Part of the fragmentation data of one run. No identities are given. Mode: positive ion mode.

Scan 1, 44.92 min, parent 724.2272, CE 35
462.098,1.00|461.160,0.65|480.103,0.53|479.206,0.41|444.099,0.41|
443.090,0.23|339.124,0.20|426.101,0.15|231.012,0.14|340.123,0.13|
425.088,0.13|211.033,0.13|463.127,0.12|358.134,0.12|356.953,0.11|
460.239,0.11|213.003,0.10|273.244,0.10|497.991,0.09|319.236,0.08|
478.470,0.08|211.994,0.07|481.106,0.07|322.216,0.07|459.079,0.06|
442.174,0.06|496.925,0.06|232.048,0.06

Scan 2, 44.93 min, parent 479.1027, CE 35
461.072,1.00|443.106,0.16|230.941,0.07|357.027,0.04|339.040,0.04|
317.103,0.04

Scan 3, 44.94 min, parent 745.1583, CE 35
701.274,1.00|657.362,0.49|659.339,0.26|497.265,0.25|453.257,0.07|
727.196,0.06|615.266,0.03

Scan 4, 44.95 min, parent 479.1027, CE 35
461.133,1.00|443.061,0.19|317.111,0.06|357.091,0.05|339.033,0.04|
231.053,0.04

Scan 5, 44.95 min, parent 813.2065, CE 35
519.162,1.00|651.194,0.82|271.151,0.49|433.265,0.07|795.536,0.04|
565.223,0.04|403.113,0.04|561.063,0.03

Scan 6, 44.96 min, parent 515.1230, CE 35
497.256,1.00|496.303,0.69|479.100,0.35|471.405,0.22|461.067,0.20|
480.036,0.19|385.000,0.15|470.520,0.15|394.140,0.14|472.791,0.14|
361.164,0.12|469.380,0.12|339.010,0.11|441.896,0.11|386.117,0.11|
449.939,0.11|440.993,0.10|373.288,0.10|482.365,0.10|357.026,0.10|
442.933,0.09|267.130,0.09|383.228,0.09|367.083,0.08|475.470,0.08|
483.169,0.08|498.267,0.08|462.155,0.08

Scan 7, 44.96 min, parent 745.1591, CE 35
701.302,1.00|657.367,0.43|497.268,0.25|659.313,0.20|453.246,0.07|
727.250,0.03

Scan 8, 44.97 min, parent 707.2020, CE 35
690.611,1.00|335.089,0.86|629.808,0.59|696.076,0.55|579.403,0.50|
689.466,0.42|675.796,0.40|272.173,0.38|545.396,0.36|270.920,0.33|
576.364,0.29|657.682,0.27|343.273,0.25|546.125,0.25|665.030,0.24|
685.450,0.24|618.795,0.23|210.916,0.20|500.260,0.20|395.339,0.18|
531.850,0.16|398.282,0.16|578.333,0.15|691.622,0.14|570.369,0.12|
556.349,0.11|606.639,0.11|571.273,0.11

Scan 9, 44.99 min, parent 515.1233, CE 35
497.226,1.00|479.091,0.53|496.409,0.33|461.191,0.21|462.016,0.21|
248.952,0.21|391.163,0.19|373.049,0.17|471.121,0.16|451.348,0.13|
482.190,0.12|460.492,0.12|394.414,0.12|485.299,0.12|353.168,0.11|
505.402,0.11|443.105,0.11|367.224,0.10|426.009,0.10|435.205,0.10|
497.937,0.10|278.240,0.09|385.316,0.09|480.168,0.09|444.266,0.09|
410.426,0.09|441.304,0.08|455.303,0.08

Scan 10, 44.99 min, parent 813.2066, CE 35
519.161,1.00|651.326,0.69|271.082,0.37|433.134,0.07|795.317,0.04

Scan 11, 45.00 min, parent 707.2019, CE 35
574.783,1.00|689.425,0.96|589.158,0.73|690.320,0.53|545.547,0.52|
572.203,0.44|535.414,0.30|401.756,0.28|496.558,0.27|693.080,0.26|
272.307,0.26|653.235,0.24|663.976,0.22|646.488,0.22|587.270,0.20|
212.946,0.18|575.644,0.14|278.815,0.12|622.084,0.10|660.769,0.10|
540.307,0.10|407.368,0.09|569.459,0.09|400.811,0.09|693.895,0.07|
400.204,0.07|399.455,0.07|515.041,0.07

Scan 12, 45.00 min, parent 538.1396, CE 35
290.125,1.00|272.074,0.33|494.311,0.12|452.221,0.11|246.151,0.11|
168.119,0.08|228.099,0.07|520.181,0.05|186.106,0.04|230.106,0.04|
374.153,0.03

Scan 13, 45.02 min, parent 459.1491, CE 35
441.150,1.00|223.171,0.91|301.243,0.89|319.130,0.78|183.073,0.71|
423.207,0.57|287.157,0.51|209.135,0.37|440.493,0.31|405.100,0.23|
337.076,0.22|211.109,0.21|268.981,0.16|330.252,0.16|241.084,0.15|
397.141,0.14|249.054,0.14|291.210,0.12|255.031,0.11|191.049,0.10|
251.138,0.10|213.094,0.09|210.081,0.09|295.163,0.09|391.218,0.08|
355.305,0.07|305.129,0.06|189.017,0.06

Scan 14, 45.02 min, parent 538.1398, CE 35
290.098,1.00|272.094,0.35|494.260,0.16|452.320,0.14|246.092,0.12|
228.060,0.09|168.091,0.09|374.230,0.07|186.059,0.06|230.083,0.04|
520.284,0.04|303.331,0.03

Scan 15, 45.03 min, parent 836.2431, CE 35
817.446,1.00|818.410,0.84|673.451,0.62|461.169,0.60|443.280,0.45|
339.131,0.43|786.949,0.41|824.172,0.33|792.504,0.24|359.095,0.22|
717.962,0.22|720.673,0.20|479.102,0.19|432.091,0.19|706.163,0.19|
357.179,0.18|573.353,0.18|689.102,0.17|590.061,0.17|551.211,0.16|
588.118,0.16|377.355,0.14|235.160,0.14|552.283,0.14|303.124,0.13|
440.902,0.13|687.507,0.13|800.655,0.12

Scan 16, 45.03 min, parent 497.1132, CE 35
479.395,1.00|453.313,0.48|264.139,0.40|480.264,0.34|481.259,0.24|
488.412,0.21|454.232,0.19|217.998,0.15|368.345,0.15|436.282,0.15|
462.189,0.14|426.255,0.14|452.215,0.13|411.385,0.13|220.197,0.12|
461.132,0.10|433.333,0.10|410.359,0.09|435.283,0.09|451.278,0.08|
329.161,0.07|437.413,0.07|393.444,0.07|430.949,0.06|189.982,0.06|
369.246,0.06|337.052,0.06|317.187,0.06

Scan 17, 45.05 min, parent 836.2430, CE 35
461.130,1.00|817.557,0.96|706.325,0.83|791.400,0.60|818.569,0.55|
478.925,0.53|443.115,0.42|792.307,0.41|811.526,0.37|273.063,0.35|
341.359,0.35|270.854,0.35|507.204,0.34|773.344,0.33|744.387,0.25|
750.514,0.24|779.034,0.24|339.216,0.22|384.925,0.22|444.260,0.22|
775.255,0.21|714.634,0.20|790.629,0.20|658.853,0.18|460.482,0.18|
776.734,0.18|269.108,0.16|412.317,0.16

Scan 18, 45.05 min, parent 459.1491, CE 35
441.147,1.00|319.109,0.84|223.169,0.84|301.148,0.74|183.089,0.69|
423.296,0.56|287.185,0.55|209.083,0.39|405.233,0.26|440.402,0.24|
211.135,0.22|337.018,0.21|291.229,0.16|249.069,0.16|210.114,0.14|
269.113,0.12|295.081,0.11|255.083,0.10|251.121,0.10|241.134,0.09|
330.271,0.09|355.106,0.09|191.132,0.08|397.215,0.08|259.295,0.07|
265.131,0.07|213.040,0.07|288.816,0.07

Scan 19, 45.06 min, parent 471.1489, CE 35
452.350,1.00|453.380,0.65|427.248,0.23|462.222,0.15|307.237,0.14|
223.153,0.13|389.258,0.12|288.989,0.10|435.312,0.10|434.345,0.10|
405.747,0.08|397.888,0.08|463.437,0.07|406.396,0.07|404.495,0.05|
309.172,0.05|461.190,0.05|416.837,0.04|319.098,0.04|284.992,0.04|
342.176,0.04|385.182,0.04|407.227,0.04|454.427,0.04|205.197,0.04|
439.370,0.03|253.251,0.03|308.299,0.03

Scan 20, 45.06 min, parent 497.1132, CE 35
479.341,1.00|480.355,0.81|453.321,0.38|454.352,0.37|264.246,0.33|
435.792,0.30|481.448,0.29|411.320,0.27|452.215,0.22|461.275,0.20|
369.242,0.18|462.264,0.17|395.145,0.16|406.414,0.13|265.250,0.13|
463.110,0.13|308.351,0.12|366.234,0.11|396.264,0.11|393.749,0.10|
411.999,0.10|407.428,0.10|365.284,0.10|436.463,0.10|416.472,0.09|
488.525,0.08|425.246,0.08|437.817,0.08

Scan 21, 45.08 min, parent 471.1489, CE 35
452.307,1.00|453.265,0.89|435.249,0.19|427.302,0.17|405.868,0.10|
397.047,0.10|389.395,0.10|306.764,0.09|434.276,0.08|309.239,0.08|
407.002,0.07|462.291,0.06|288.987,0.06|223.157,0.06|308.242,0.06|
341.288,0.05|355.243,0.05|257.308,0.04|462.904,0.04|388.298,0.04|
380.143,0.04|439.200,0.03|411.005,0.03|440.468,0.03

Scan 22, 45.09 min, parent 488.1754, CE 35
306.944,1.00|309.288,0.62|469.487,0.38|479.395,0.22|291.322,0.21|
163.040,0.20|402.042,0.18|252.990,0.15|289.274,0.15|355.252,0.13|
453.036,0.12|324.153,0.11|458.176,0.11|236.286,0.11|452.158,0.10|
406.245,0.09|447.084,0.09|444.307,0.09|401.278,0.09|238.032,0.08|
359.355,0.08|325.266,0.08|408.146,0.08|435.712,0.08|471.759,0.07|
326.056,0.07|362.784,0.07|422.948,0.07

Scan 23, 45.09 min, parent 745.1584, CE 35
701.281,1.00|702.364,0.47|657.243,0.35|497.201,0.28|658.308,0.23|
659.292,0.18|498.293,0.10|660.354,0.09|453.213,0.07|727.377,0.05

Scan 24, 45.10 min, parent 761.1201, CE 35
653.646,1.00|368.737,0.96|742.395,0.73|513.035,0.72|728.556,0.57|
320.199,0.53|716.018,0.50|606.375,0.48|743.432,0.46|725.126,0.40|
629.185,0.40|744.716,0.35|427.239,0.35|518.808,0.34|503.260,0.33|
657.221,0.31|613.326,0.30|581.760,0.28|428.734,0.27|578.560,0.24|
598.407,0.21|471.117,0.21|474.414,0.20|697.168,0.20|631.267,0.19|
497.260,0.18|439.423,0.17|494.908,0.16

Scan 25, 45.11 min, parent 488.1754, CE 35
470.293,1.00|471.022,0.51|309.222,0.50|306.901,0.47|289.042,0.32|
469.272,0.26|291.164,0.26|423.764,0.13|163.092,0.11|401.284,0.09|
479.029,0.09|443.135,0.07|355.082,0.06|453.292,0.06|341.201,0.05|
445.177,0.05|315.170,0.05|398.366,0.05|356.274,0.05|402.322,0.05|
452.290,0.04|367.210,0.04|450.025,0.04|329.144,0.04|384.351,0.04|
396.786,0.04|360.710,0.04|451.238,0.04

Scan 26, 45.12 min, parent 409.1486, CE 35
247.088,1.00

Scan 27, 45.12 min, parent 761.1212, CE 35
742.598,1.00|512.960,0.70|505.357,0.41|283.060,0.31|362.314,0.30|
491.164,0.28|322.958,0.27|490.214,0.24|552.357,0.23|615.455,0.19|
484.736,0.19|332.053,0.18|701.380,0.18|414.457,0.18|672.269,0.17|
588.525,0.15|627.855,0.14|466.149,0.11|541.406,0.11|249.989,0.11|
607.301,0.10|585.311,0.10|403.054,0.09|674.480,0.07|388.900,0.07|
422.040,0.07|495.430,0.06|496.608,0.06

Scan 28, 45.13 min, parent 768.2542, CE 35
749.629,1.00|607.501,0.88|613.543,0.72|732.782,0.70|605.467,0.67|
732.016,0.61|357.113,0.61|606.301,0.56|632.004,0.47|400.470,0.47|
446.846,0.45|638.410,0.44|560.260,0.36|695.838,0.31|750.411,0.29|
433.294,0.28|520.321,0.23|345.256,0.18

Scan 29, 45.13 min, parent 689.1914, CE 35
508.395,1.00|234.163,0.50|304.236,0.40|235.159,0.37|303.270,0.35|
507.300,0.28|509.402,0.19|671.533,0.16|670.326,0.11|454.375,0.10|
305.158,0.10|567.265,0.09|387.208,0.08|645.003,0.07|455.389,0.07|
358.127,0.06|451.928,0.06|236.140,0.06|644.278,0.05|645.751,0.05|
313.750,0.04|657.482,0.04|549.253,0.04|560.117,0.04|677.169,0.04|
248.203,0.04|487.398,0.04|361.718,0.04

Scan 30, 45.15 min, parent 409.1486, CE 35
247.076,1.00

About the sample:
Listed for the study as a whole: Petroselinum crispum, blank sample
Mass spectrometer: LTQ-FT (Thermo Fisher Scientific)
Sample: organism: Petroselinum crispum; cultivar: Paramount; tissue: root
Title: LC-MS analysis of parsley
Repository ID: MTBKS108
